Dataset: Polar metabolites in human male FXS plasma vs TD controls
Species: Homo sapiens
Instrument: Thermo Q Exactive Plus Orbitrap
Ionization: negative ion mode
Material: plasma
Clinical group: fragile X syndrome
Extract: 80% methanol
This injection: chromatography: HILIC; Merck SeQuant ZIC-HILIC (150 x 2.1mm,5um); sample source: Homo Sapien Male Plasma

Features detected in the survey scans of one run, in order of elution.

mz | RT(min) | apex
343.131 | 2.24 | 1.0e5
542.310 | 2.25 | 2.8e5
431.219 | 2.25 | 2.0e5
465.282 | 2.25 | 1.8e5
229.108 | 2.25 | 1.8e5
455.219 | 2.25 | 1.1e5
343.122 | 2.25 | 8.3e4
543.349 | 2.25 | 8.0e4
679.226 | 2.25 | 7.5e4
683.343 | 2.25 | 6.6e4
146.071 | 2.27 | 5.4e5
213.089 | 2.27 | 3.8e5
465.250 | 2.27 | 3.5e5
165.077 | 2.27 | 3.4e5
158.046 | 2.27 | 2.8e5
381.205 | 2.27 | 2.6e5
161.082 | 2.27 | 2.6e5
133.059 | 2.27 | 2.5e5
200.093 | 2.27 | 2.4e5
135.019 | 2.27 | 1.9e5
156.056 | 2.27 | 1.9e5
132.019 | 2.27 | 1.8e5
191.093 | 2.27 | 1.8e5
188.057 | 2.27 | 1.7e5
176.082 | 2.27 | 1.7e5
142.040 | 2.27 | 1.7e5
158.071 | 2.27 | 1.6e5
177.041 | 2.27 | 1.6e5
191.057 | 2.27 | 1.6e5
203.093 | 2.27 | 1.5e5
149.035 | 2.27 | 1.5e5
211.073 | 2.27 | 1.4e5
148.062 | 2.27 | 1.3e5
386.093 | 2.27 | 7.3e4
221.104 | 2.27 | 5.9e5
528.295 | 2.27 | 5.3e5
453.263 | 2.27 | 9.8e4
242.176 | 2.29 | 6.1e5
136.039 | 2.29 | 5.2e5
154.099 | 2.29 | 3.8e5
